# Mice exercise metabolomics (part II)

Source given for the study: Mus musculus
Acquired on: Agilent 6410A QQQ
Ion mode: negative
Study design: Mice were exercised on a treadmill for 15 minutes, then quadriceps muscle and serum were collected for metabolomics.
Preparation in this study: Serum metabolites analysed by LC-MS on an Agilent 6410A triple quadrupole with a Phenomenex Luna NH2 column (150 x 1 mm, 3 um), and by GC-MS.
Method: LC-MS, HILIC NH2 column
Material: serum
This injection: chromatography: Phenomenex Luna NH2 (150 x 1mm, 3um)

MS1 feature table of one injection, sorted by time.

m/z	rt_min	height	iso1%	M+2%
259.926	28.21	9.0e2	-	-
234.007	28.21	8.9e2	-	-
195.042	28.21	8.8e2	-	-
271.161	28.21	7.9e2	-	-
314.911	28.23	1.4e3	-	-
199.174	28.23	9.0e2	-	-
230.989	28.23	8.9e2	-	-
274.884	28.23	8.8e2	-	-
121.036	28.24	9.0e2	-	-
170.838	28.24	9.0e2	-	-
270.946	28.24	7.7e2	-	-
212.939	28.24	7.3e2	-	-
313.912	28.26	7.9e2	-	-
331.106	28.26	7.2e2	-	-
131.002	28.26	7.0e2	-	-
419.016	28.28	1.6e3	-	-
257.931	28.28	1.3e3	-	-
331.113	28.28	8.8e2	-	-
272.890	28.29	1.9e3	20	-
284.277	28.31	8.4e2	-	-
416.275	28.31	7.0e2	-	-
227.207	28.33	1.6e3	-	-
219.852	28.33	1.4e3	-	-
332.921	28.33	9.9e2	-	-
180.998	28.33	7.7e2	-	-
489.280	28.34	1.1e3	-	-
316.067	28.34	8.1e2	-	-
297.827	28.36	1.5e3	-	-
195.040	28.36	1.1e3	-	-
488.286	28.36	7.9e2	-	-
274.057	28.38	1.3e3	-	-
284.272	28.38	6.9e2	-	-
209.942	28.39	1.9e3	-	-
705.994	28.39	9.2e2	-	-
133.005	28.39	7.2e2	-	-
276.940	28.39	7.2e2	-	-
115.081	28.41	1.6e3	-	-
501.267	28.41	9.5e2	-	-
329.094	28.41	9.1e2	-	-
265.155	28.43	1.7e3	-	-
293.184	28.43	1.1e3	-	-
186.979	28.43	9.5e2	-	-
311.918	28.43	8.2e2	-	-
330.086	28.43	8.0e2	-	-
131.000	28.43	7.5e2	-	-
290.914	28.43	7.4e2	-	-
329.931	28.43	7.1e2	-	-
256.243	28.44	1.6e3	-	-
195.818	28.44	8.9e2	-	-
230.993	28.44	8.3e2	-	-
274.888	28.44	7.8e2	-	-
171.107	28.44	7.0e2	-	-
396.868	28.46	9.2e2	-	-
241.225	28.46	8.0e2	-	-
649.077	28.46	7.5e2	-	-
271.093	28.48	8.7e2	-	-
334.154	28.48	8.4e2	-	-
195.910	28.48	8.3e2	-	-
444.978	28.48	7.8e2	-	-
192.078	28.49	8.7e2	-	-
257.825	28.51	1.8e3	-	-
330.927	28.51	1.7e3	-	-
330.983	28.51	1.3e3	-	-
326.036	28.51	1.0e3	-	-
270.945	28.51	1.0e3	-	-
212.934	28.51	8.0e2	-	-
262.071	28.53	7.5e2	-	-
253.025	28.54	1.1e3	-	-
211.939	28.54	7.8e2	-	-
644.966	28.56	8.0e2	-	-
380.978	28.58	8.2e2	-	-
744.954	28.58	7.8e2	-	-
271.161	28.58	7.4e2	-	-
314.915	28.59	8.6e2	-	-
594.964	28.59	7.7e2	-	-
195.045	28.59	7.2e2	-	-
417.075	28.61	1.7e3	-	-
270.941	28.61	7.5e2	-	-
352.861	28.61	7.1e2	-	-
193.057	28.63	1.9e3	-	-
174.960	28.63	1.7e3	-	-
227.206	28.63	1.6e3	-	-
250.985	28.63	1.1e3	-	-
192.074	28.63	9.7e2	-	-
293.179	28.63	8.3e2	-	-
297.827	28.66	1.4e3	-	-
250.041	28.66	7.2e2	-	-
274.056	28.68	1.3e3	-	-
256.239	28.68	1.2e3	-	-
271.087	28.68	9.2e2	-	-
211.069	28.68	8.6e2	-	-
330.978	28.69	1.1e3	-	-
195.813	28.69	7.6e2	-	-
444.981	28.69	7.0e2	-	-
143.113	28.71	1.9e3	-	-
234.006	28.71	8.5e2	-	-
284.274	28.71	8.3e2	-	-
136.893	28.71	7.0e2	-	-
345.094	28.73	1.1e3	-	-
257.928	28.74	9.9e2	-	-
